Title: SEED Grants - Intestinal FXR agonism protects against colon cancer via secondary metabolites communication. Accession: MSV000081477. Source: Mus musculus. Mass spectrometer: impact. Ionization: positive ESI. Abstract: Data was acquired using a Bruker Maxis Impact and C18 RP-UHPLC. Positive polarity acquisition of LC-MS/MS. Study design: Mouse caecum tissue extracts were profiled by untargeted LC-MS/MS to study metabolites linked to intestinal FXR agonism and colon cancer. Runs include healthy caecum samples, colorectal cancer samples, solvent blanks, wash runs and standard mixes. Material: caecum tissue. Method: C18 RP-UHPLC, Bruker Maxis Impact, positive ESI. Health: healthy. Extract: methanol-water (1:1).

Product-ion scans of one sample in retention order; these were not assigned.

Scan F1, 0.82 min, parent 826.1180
Big peaks (above 40% of base peak) at m/z 622.0286.
Mid-size peaks (10-40%) at m/z 188.0702 623.0316.
Small peaks (below 10%) at m/z 189.0742 205.0972.

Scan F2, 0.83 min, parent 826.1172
Big peaks (above 40% of base peak) at m/z 622.0283.
Mid-size peaks (10-40%) at m/z 188.0703 623.0319.
Small peaks (below 10%) at m/z 189.0736 205.0974.

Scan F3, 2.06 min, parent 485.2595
Big peaks (above 40% of base peak) at m/z 197.1295.
Mid-size peaks (10-40%) at m/z 129.0657 132.1029 225.1240 243.1348.
Small peaks (below 10%) at m/z 84.0452 104.0519 110.0711 114.0771 157.0379 157.0970 169.0621 169.0966 175.1145 181.0958 196.1175 198.1301 227.1037 231.1012 244.1176 245.1390 245.1868 252.1347 262.1263 303.0530 352.1759 406.1861 409.2144.

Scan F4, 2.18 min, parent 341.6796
Big peaks (above 40% of base peak) at m/z 110.0704.
Mid-size peaks (10-40%) at m/z 207.0892 252.1060 267.1108 288.1086 306.1177 324.1288.
Small peaks (below 10%) at m/z 95.0602 102.0513 111.0731 156.0789 159.0779 166.0852 181.1074 188.1026 220.0759 221.1017 235.0823 243.0880 249.0976 253.0935 254.0904 260.1220 270.1188 278.1220 289.0959 290.0904 325.1316.

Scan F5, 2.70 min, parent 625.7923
Big peaks (above 40% of base peak) at m/z 623.0321.
Mid-size peaks (10-40%) at m/z 136.0750 622.0279 624.0341.
Small peaks (below 10%) at m/z 110.0721 233.0920 331.9574 393.1395 431.2403 477.9933 478.9904 540.0054 541.0068 559.0188.

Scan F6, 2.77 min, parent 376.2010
Big peaks (above 40% of base peak) at m/z 243.0876.
Mid-size peaks (10-40%) at m/z 172.0869 216.0764 244.0908.
Small peaks (below 10%) at m/z 198.0663 200.0817 359.1341.

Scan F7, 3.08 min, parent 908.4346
Big peaks (above 40% of base peak) at m/z 506.2606.
Mid-size peaks (10-40%) at m/z 246.1452 261.1229 286.1045 389.1814 507.2629 908.4339.
Small peaks (below 10%) at m/z 228.1329 229.1181 233.1287 292.1270 304.1145 385.1702 390.1827 403.1841 409.2066 489.2325 508.2637.

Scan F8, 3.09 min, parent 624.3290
Big peaks (above 40% of base peak) at m/z 622.0286.
Mid-size peaks (10-40%) at m/z 540.0054.
Small peaks (below 10%) at m/z 393.9709 477.9888 558.0181.

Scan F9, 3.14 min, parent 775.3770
Big peaks (above 40% of base peak) at m/z 186.1233 214.1192.
Mid-size peaks (10-40%) at m/z 327.2021 420.2082 519.2774.
Small peaks (below 10%) at m/z 127.0861 141.1029 147.1145 169.0969 187.1249 215.1349 218.1484 243.1338 258.1082 300.1548 301.1120 305.1801 328.2061 421.2123 456.2465 666.3451 667.3482 668.8212 669.3247 775.3749.

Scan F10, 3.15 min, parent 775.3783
Big peaks (above 40% of base peak) at m/z 186.1237 214.1189.
Mid-size peaks (10-40%) at m/z 187.1278 305.1808 327.1996 420.2062.
Small peaks (below 10%) at m/z 102.0567 127.0854 129.1043 141.1014 147.1137 169.0973 215.1357 218.1530 243.1328 283.1057 284.0872 301.1146 408.0536 412.1510 456.2450 519.2766 520.2799 666.3508 667.3502 668.8177 669.3198 775.3788.

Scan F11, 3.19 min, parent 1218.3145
Big peaks (above 40% of base peak) at m/z 408.0539 1218.3167.
Mid-size peaks (10-40%) at m/z 409.0566 552.0977 714.1513 715.1505 876.2002 877.2035 1038.2521 1039.2571.
Small peaks (below 10%) at m/z 348.0889 390.0437 410.0513 553.1022 554.0925 570.1046 732.1590 878.1944 1040.2552 1056.2661 1057.2706 1200.3010 1201.3136.

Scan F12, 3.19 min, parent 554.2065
Big peaks (above 40% of base peak) at m/z 183.1024.
Mid-size peaks (10-40%) at m/z 182.0961 184.1053.
Small peaks (below 10%) at m/z 213.1236.

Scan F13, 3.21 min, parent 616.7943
Big peaks (above 40% of base peak) at m/z 110.0712 125.0699 136.0751 140.0687 159.0907 185.1642 187.1396 213.1293 224.1142 248.1610 256.1487 304.1333 390.0464 393.1835 399.1642 408.0530 409.0596 438.2430 466.2434 501.7512 502.2548 514.1892 540.0083 552.0938.
Mid-size peaks (10-40%) at m/z 185.0947 201.1263 235.0792 580.3268.

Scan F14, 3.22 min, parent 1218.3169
Big peaks (above 40% of base peak) at m/z 390.0415 408.0537 714.1470 876.1972 1038.2471 1218.3154.
Mid-size peaks (10-40%) at m/z 391.0443 409.0550 534.0902 552.0944 553.0930 715.1456 732.1578 877.2087 878.1921 1039.2510 1056.2552 1057.2621 1200.3151.
Small peaks (below 10%) at m/z 127.0389 366.1439 374.0627 410.0603 554.1049 570.1088 716.1411 879.2455 1058.2653.

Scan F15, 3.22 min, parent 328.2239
Big peaks (above 40% of base peak) at m/z 169.1333 215.1384.
Mid-size peaks (10-40%) at m/z 98.0980 110.0688 112.1136 121.0672 158.0984 170.1383 183.1009 188.0704 216.1457 257.0125 266.1602.
Small peaks (below 10%) at m/z 86.0991 113.0417 159.0736 194.1073 196.0727 196.1045 197.0954 197.1319 205.0754 210.0703 217.0507 217.1078 240.0656 255.0373 283.0998.

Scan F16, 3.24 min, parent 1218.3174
Big peaks (above 40% of base peak) at m/z 408.0533 552.0964 714.1497 876.1996 1218.3134.
Mid-size peaks (10-40%) at m/z 390.0426 409.0578 553.1010 570.1044 715.1525 732.1599 877.2056 878.2016 1038.2501 1039.2583.
Small peaks (below 10%) at m/z 348.0851 374.0655 410.0516 554.1018 716.1460 840.1831 858.2039 894.2140 1040.2516 1056.2662 1057.2667 1200.3126 1201.3129.

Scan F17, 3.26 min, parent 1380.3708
Big peaks (above 40% of base peak) at m/z 714.1495 876.2021 1380.3738.
Mid-size peaks (10-40%) at m/z 390.0439 534.0859 552.0976 715.1524 716.1517 877.2054 1038.2540 1039.2600 1200.3065.
Small peaks (below 10%) at m/z 391.0476 408.0534 535.0892 553.0994 878.2094 1040.2616 1201.3147 1362.3602.

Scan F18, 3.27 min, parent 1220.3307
Big peaks (above 40% of base peak) at m/z 408.0542 552.0970 714.1507 876.2028 877.2074 1220.3285.
Mid-size peaks (10-40%) at m/z 390.0421 391.0489 409.0537 553.1002 570.1132 715.1514 716.1508 732.1553 878.2054 1038.2509 1039.2542 1040.2576 1218.3217.
Small peaks (below 10%) at m/z 348.0874 410.0579 554.0993 733.1594 840.1948 1056.2721 1058.2748 1059.2832 1200.3140.

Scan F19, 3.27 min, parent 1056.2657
Big peaks (above 40% of base peak) at m/z 408.0536 1056.2629.
Mid-size peaks (10-40%) at m/z 390.0458 409.0589 410.0595 552.0947 714.1481 876.1982 877.2029 894.2244 1038.2469.
Small peaks (below 10%) at m/z 127.0387 145.0540 348.0783 391.0436 534.0836 553.0977 554.1050 570.0996 714.1010 715.1542 716.1645 734.1614 878.2109 895.2149 896.2095.

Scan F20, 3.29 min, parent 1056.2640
Big peaks (above 40% of base peak) at m/z 408.0540 1056.2635.
Mid-size peaks (10-40%) at m/z 409.0564 552.0954 714.1486 876.2015.
Small peaks (below 10%) at m/z 348.0852 390.0419 410.0533 553.1005 570.1098 715.1516 732.1592 877.2069 878.2034 1038.2554 1039.2559.

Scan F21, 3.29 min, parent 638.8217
Big peaks (above 40% of base peak) at m/z 217.1368.
Mid-size peaks (10-40%) at m/z 130.0849 172.1153 218.1405 244.0951 245.1324 315.1310 333.1924 390.0444.
Small peaks (below 10%) at m/z 86.0954 104.0532 120.0804 136.0710 169.0956 173.1309 187.0691 199.1816 213.1238 227.1756 273.1215 297.1186 300.1554 358.2093 408.0522 420.2277 461.1772 531.2635 605.3012.

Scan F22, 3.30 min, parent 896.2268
Big peaks (above 40% of base peak) at m/z 408.0531.
Mid-size peaks (10-40%) at m/z 348.0870 390.0408 409.0554 552.0951 732.1564 734.1765 894.2152 896.2256.
Small peaks (below 10%) at m/z 374.0682 410.0569 553.0995 570.1036 714.1492 733.1731 735.1793.

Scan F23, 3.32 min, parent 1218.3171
Big peaks (above 40% of base peak) at m/z 714.1484 876.1990 1218.3157.
Mid-size peaks (10-40%) at m/z 390.0440 408.0525 534.0851 552.0947 715.1516 716.1489 877.2045 1038.2528.
Small peaks (below 10%) at m/z 391.0424 535.0878 553.1000 696.1408 878.2033 1039.2544 1200.3020.

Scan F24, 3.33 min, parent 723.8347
Big peaks (above 40% of base peak) at m/z 136.0761 191.1010 217.1333 245.1288 390.0413 435.2275 630.2631 658.2565 659.2598.
Mid-size peaks (10-40%) at m/z 110.0671 116.0693 137.0781 223.1548 224.0990 233.0984 242.1120 249.1193 251.1507 278.1141 320.1602 346.1758 381.1500 417.2073 486.2330 498.2134 608.2855 676.3280 680.3141.

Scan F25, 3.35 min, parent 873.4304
Big peaks (above 40% of base peak) at m/z 671.2971 742.3345 873.4323.
Mid-size peaks (10-40%) at m/z 203.1403 242.1530 313.1866 315.1313 359.1221 384.1523 385.1309 412.1449 430.1551 456.1723 469.1672 473.1991 498.2184 501.1901 540.2054 558.2142 569.2561 582.2496 643.3024 644.3082 653.2885 672.3026 714.3449 724.3324 743.3403.

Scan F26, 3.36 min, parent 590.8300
Big peaks (above 40% of base peak) at m/z 136.0748 183.1034 197.1178 217.1356 249.1199 390.0454.
Mid-size peaks (10-40%) at m/z 101.0715 120.0809 129.0999 159.0870 167.0834 172.1138 173.0899 201.0807 226.1208 229.1520 242.1583 251.1095 275.1214 295.0922 296.0943 302.0682 328.1316 380.1634 445.2159 465.2499 494.2632 536.1136.

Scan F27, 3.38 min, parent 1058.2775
Big peaks (above 40% of base peak) at m/z 714.1484 876.2006.
Mid-size peaks (10-40%) at m/z 390.0425 408.0535 534.0845 552.0953 715.1529 716.1534 877.2037 1056.2614 1058.2759.
Small peaks (below 10%) at m/z 391.0471 409.0569 535.0858 553.0995 696.1377 878.2037 1038.2488.

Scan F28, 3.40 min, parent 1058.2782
Big peaks (above 40% of base peak) at m/z 390.0423 714.1484.
Mid-size peaks (10-40%) at m/z 391.0471 408.0543 534.0869 552.0972 715.1520 716.1540 876.1991 877.2001 1056.2648 1058.2803.
Small peaks (below 10%) at m/z 409.0585 535.0934 536.0891 553.1012 554.0916 696.1328 697.1411 717.1511 858.1786 878.2262 896.2237 1039.2570.

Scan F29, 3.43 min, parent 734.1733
Big peaks (above 40% of base peak) at m/z 348.0862 408.0532.
Mid-size peaks (10-40%) at m/z 374.0655 390.0428 409.0565 734.1730.
Small peaks (below 10%) at m/z 349.0886 391.0463 410.0532 552.0944.

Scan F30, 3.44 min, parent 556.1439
Big peaks (above 40% of base peak) at m/z 183.1016 348.0860 392.0760.
Mid-size peaks (10-40%) at m/z 184.1061 349.0883 374.0643 393.0810 556.1450.
Small peaks (below 10%) at m/z 120.0835 136.0750 156.0759 182.0983 185.0904 215.1396 231.1243 259.0924 287.1921 330.1074 350.0970 375.0703.

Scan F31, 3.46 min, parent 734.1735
Big peaks (above 40% of base peak) at m/z 408.0533.
Mid-size peaks (10-40%) at m/z 348.0881 374.0636 390.0422 409.0551 552.0954 734.1717.
Small peaks (below 10%) at m/z 136.0764 180.1029 349.0904 350.0980 391.0396 410.0516 553.1055 622.0227 732.1594.

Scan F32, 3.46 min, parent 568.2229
Big peaks (above 40% of base peak) at m/z 197.1183.
Mid-size peaks (10-40%) at m/z 183.1022 196.1111 198.1199.
Small peaks (below 10%) at m/z 102.0580 120.0784 129.1036 136.0751 147.1115 182.0938 201.1247 229.1532 248.1646 277.1201 440.2221 489.3149.

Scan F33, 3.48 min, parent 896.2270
Big peaks (above 40% of base peak) at m/z 390.0432 534.0856 714.1485 896.2275.
Mid-size peaks (10-40%) at m/z 391.0467 408.0540 535.0886 552.0966 553.0988 715.1517 716.1512.
Small peaks (below 10%) at m/z 348.0865 374.0661 392.0446 409.0568 536.0863 554.0922 696.1392 894.2196.

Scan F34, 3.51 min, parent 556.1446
Big peaks (above 40% of base peak) at m/z 348.0854 392.0760 556.1445.
Mid-size peaks (10-40%) at m/z 349.0894 374.0652 393.0801.
Small peaks (below 10%) at m/z 375.0707.

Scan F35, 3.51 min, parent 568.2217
Big peaks (above 40% of base peak) at m/z 197.1186.
Mid-size peaks (10-40%) at m/z 198.1225 320.0192.
Small peaks (below 10%) at m/z 116.0698 183.1025 187.1443 196.1113 229.1566 338.0293 405.1129.

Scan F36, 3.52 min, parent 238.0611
Big peaks (above 40% of base peak) at m/z 149.0044 227.0723.
Mid-size peaks (10-40%) at m/z 95.0446 120.9895 127.9708 129.0720 132.0806 137.9683 146.0571 150.0657 153.0529 159.0881 177.0008 190.1707 191.0262 192.0207 193.0590 198.0424 202.0770 210.0404 211.0890 214.0652 214.1109 216.1236 220.1413 229.0652 233.1034 236.0377.

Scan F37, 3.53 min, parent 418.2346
Big peaks (above 40% of base peak) at m/z 193.0978 249.1595 294.1563.
Mid-size peaks (10-40%) at m/z 146.0965 166.0850 180.1030 194.1012 205.0968 247.1453 293.1484 295.1600 390.0422 418.2302.
Small peaks (below 10%) at m/z 147.0917 175.0876 179.0893 182.0318 188.0728 200.0426 207.1147 233.0917 242.0555 250.1656 275.1425 301.1579 348.0851 374.0662 391.0464.

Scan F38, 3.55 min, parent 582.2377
Big peaks (above 40% of base peak) at m/z 197.1181 211.1339.
Mid-size peaks (10-40%) at m/z 210.1277 212.1384.
Small peaks (below 10%) at m/z 120.0769 157.1340 159.0869 183.1477 185.1270 187.0718 196.1108 198.1186 201.1253 203.1000 229.1165 257.1600 258.1482 286.1420 300.1583 390.0453.

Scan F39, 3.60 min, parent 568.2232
Big peaks (above 40% of base peak) at m/z 197.1185.
Mid-size peaks (10-40%) at m/z 196.1125 198.1220.

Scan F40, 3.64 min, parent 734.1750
Big peaks (above 40% of base peak) at m/z 390.0435 408.0544.
Mid-size peaks (10-40%) at m/z 348.0869 374.0659 391.0468 409.0572 534.0864 552.0967 734.1747.
Small peaks (below 10%) at m/z 349.0891 375.0701 392.0434 410.0575 474.0613 535.0870 553.0993.

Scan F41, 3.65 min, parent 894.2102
Big peaks (above 40% of base peak) at m/z 390.0434 552.0964 714.1483 894.2101.
Mid-size peaks (10-40%) at m/z 408.0542 553.0993 715.1526 876.2026.
Small peaks (below 10%) at m/z 374.0667 391.0468 534.0879 554.0970 570.1091 696.1376 716.1514 877.2065.

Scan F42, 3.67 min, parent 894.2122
Big peaks (above 40% of base peak) at m/z 390.0432 552.0959 714.1485 894.2111.
Mid-size peaks (10-40%) at m/z 391.0479 553.0974 715.1517.
Small peaks (below 10%) at m/z 374.0652 408.0554 534.0858 554.0992 570.1013 696.1373 716.1573 876.2019 877.2025.

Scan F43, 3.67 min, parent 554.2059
Big peaks (above 40% of base peak) at m/z 183.1024.
Mid-size peaks (10-40%) at m/z 182.0964 184.1060.
Small peaks (below 10%) at m/z 410.2332.

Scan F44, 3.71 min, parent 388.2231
Big peaks (above 40% of base peak) at m/z 146.0973.
Mid-size peaks (10-40%) at m/z 98.0973 130.0640 197.1637 245.1635.
Small peaks (below 10%) at m/z 99.1012 107.0835 110.0738 116.0692 120.0803 131.0692 144.0774 149.0577 157.0700 158.1231 172.0787 183.1027 192.0983 201.1112 203.0371 209.1116 217.1180 227.1343 269.1855 278.1138 290.1458 322.2559 356.1683.

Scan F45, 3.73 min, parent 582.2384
Big peaks (above 40% of base peak) at m/z 211.1340.
Mid-size peaks (10-40%) at m/z 210.1276 212.1366.
Small peaks (below 10%) at m/z 183.1035.

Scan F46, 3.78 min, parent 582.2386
Big peaks (above 40% of base peak) at m/z 211.1334.
Mid-size peaks (10-40%) at m/z 210.1273 212.1370.
Small peaks (below 10%) at m/z 197.1198 211.0971.

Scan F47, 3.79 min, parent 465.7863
Big peaks (above 40% of base peak) at m/z 464.1325.
Mid-size peaks (10-40%) at m/z 390.0942 407.2419.
Small peaks (below 10%) at m/z 102.0532 110.0713 155.0845 156.0745 183.0935 188.0694 241.0954 287.2015 319.1824 326.1753 333.0811 348.0893 374.1088 375.1081 387.1014 391.0958 402.0928 405.2243 408.2501 420.1023 421.1100 425.2458 463.2733 464.2081 464.2633.

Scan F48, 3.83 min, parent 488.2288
Big peaks (above 40% of base peak) at m/z 183.1025.
Mid-size peaks (10-40%) at m/z 182.0961 184.1059.

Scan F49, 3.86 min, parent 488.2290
Big peaks (above 40% of base peak) at m/z 183.1026.
Mid-size peaks (10-40%) at m/z 182.0963 184.1060.

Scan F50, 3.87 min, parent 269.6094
Big peaks (above 40% of base peak) at m/z 183.1025 184.1092 199.0739.
Mid-size peaks (10-40%) at m/z 166.0754 167.0832 182.0975 185.1132.
Small peaks (below 10%) at m/z 119.0738 120.0796 121.0524 133.0854 165.0703 169.0864 170.0942 181.0866 198.0691 200.0788 246.1263.

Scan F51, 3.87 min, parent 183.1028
Big peaks (above 40% of base peak) at m/z 166.0745 183.1027.
Mid-size peaks (10-40%) at m/z 116.0577 144.0786 165.0721 167.0731 180.0844 181.0867.
Small peaks (below 10%) at m/z 95.0530 139.0528 140.0671 142.0757 143.0722 144.0968 145.0639 148.9746 149.9731 150.0463 153.0724 164.0598 168.0776 169.0638.
